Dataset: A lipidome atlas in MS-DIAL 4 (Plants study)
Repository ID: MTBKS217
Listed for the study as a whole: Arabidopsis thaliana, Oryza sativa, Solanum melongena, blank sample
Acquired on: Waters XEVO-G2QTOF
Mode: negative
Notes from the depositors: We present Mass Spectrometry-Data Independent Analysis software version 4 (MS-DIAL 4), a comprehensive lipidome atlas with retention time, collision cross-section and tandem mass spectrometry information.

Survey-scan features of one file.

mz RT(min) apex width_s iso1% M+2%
123.058 12.13 4.4e2 3 - -
146.922 12.13 2.5e2 2 - -
110.042 12.13 2.4e2 2 - -
107.028 12.13 2.4e2 2 - -
697.487 12.14 2.6e2 3 - -
322.713 12.15 2.7e2 1 - -
243.952 12.15 3.5e2 2 - -
245.949 12.15 2.5e2 2 - -
159.980 12.16 3.5e2 4 - -
125.037 12.16 2.5e2 5 - -
219.847 12.16 3.0e2 4 - -
696.468 12.17 5.7e2 2 - -
130.041 12.17 3.2e2 3 - -
119.949 12.17 2.9e2 2 - -
162.895 12.17 3.1e2 4 - -
672.469 12.18 4.6e2 5 - -
130.989 12.18 2.9e2 3 - -
245.945 12.18 2.7e2 2 - -
159.892 12.18 2.6e2 2 - -
134.039 12.18 2.5e2 3 - -
107.025 12.19 2.6e2 1 - -
693.453 12.19 3.8e2 3 - -
320.717 12.19 2.8e2 6 - -
123.058 12.20 4.3e2 3 - -
255.825 12.20 4.0e2 5 - -
119.947 12.20 2.8e2 2 - -
669.452 12.21 4.6e2 7 - -
136.054 12.21 4.0e2 6 - -
696.477 12.21 2.5e2 4 - -
146.965 12.22 5.4e2 2 - -
200.863 12.22 2.9e2 3 - -
130.994 12.22 2.6e2 3 - -
134.036 12.23 2.6e2 2 - -
695.470 12.24 7.9e2 16 - -
148.053 12.24 2.7e2 3 - -
144.880 12.24 4.1e2 4 - -
137.030 12.24 2.6e2 2 - -
106.040 12.24 4.1e2 3 - -
693.462 12.24 3.6e2 2 - -
113.036 12.24 2.6e2 1 - -
144.923 12.25 3.2e2 5 - -
134.034 12.25 3.8e2 1 - -
672.479 12.26 4.4e2 4 - -
110.041 12.26 3.4e2 2 - -
123.056 12.27 2.6e2 2 - -
670.449 12.27 4.3e2 3 - -
111.022 12.27 2.4e2 2 - -
124.052 12.28 5.8e2 2 - -
693.450 12.28 5.2e2 4 53 -
669.451 12.28 5.0e2 3 - -
101.935 12.28 4.7e2 1 - -
696.475 12.28 3.7e2 5 - -
245.950 12.29 3.4e2 3 - -
110.036 12.29 3.1e2 2 - -
144.884 12.29 6.1e2 3 - -
134.038 12.29 3.0e2 3 - -
162.897 12.30 4.7e2 3 - -
123.059 12.30 3.4e2 3 - -
106.043 12.30 3.0e2 5 - -
187.942 12.30 4.4e2 7 - -
148.056 12.30 3.5e2 1 - -
123.054 12.30 3.0e2 3 - -
148.050 12.32 2.6e2 2 - -
219.845 12.33 2.5e2 3 - -
112.988 12.33 3.8e2 2 - -
137.007 12.33 3.3e2 1 - -
150.071 12.34 3.2e2 4 - -
197.807 12.35 3.3e2 5 - -
669.454 12.35 5.5e2 4 - -
144.881 12.36 7.3e2 9 - -
110.038 12.36 3.4e2 1 - -
106.041 12.36 4.1e2 1 - -
259.820 12.36 3.2e2 1 - -
245.948 12.36 3.1e2 3 - -
671.463 12.37 6.4e2 2 - -
159.976 12.37 4.3e2 9 - -
146.966 12.37 5.4e2 2 - -
148.054 12.37 3.7e2 1 - -
106.042 12.38 3.6e2 2 - -
101.934 12.38 4.1e2 3 - -
121.035 12.38 4.0e2 2 - -
257.823 12.38 2.5e2 2 - -
125.037 12.39 3.1e2 3 - -
485.290 12.39 3.1e2 2 - -
257.819 12.40 3.1e2 1 - -
110.044 12.40 3.5e2 2 - -
322.718 12.41 4.2e2 5 - -
669.450 12.41 3.5e2 3 - -
127.054 12.41 3.1e2 3 - -
231.934 12.41 3.7e2 3 - -
134.038 12.41 2.7e2 5 - -
148.050 12.42 3.3e2 4 - -
234.875 12.42 2.7e2 2 - -
255.826 12.43 2.6e2 2 - -
106.042 12.43 3.5e2 2 - -
124.052 12.44 5.8e2 4 - -
159.893 12.44 2.5e2 5 - -
697.476 12.44 4.0e2 3 - -
699.501 12.44 2.8e2 1 - -
101.932 12.45 3.3e2 2 - -
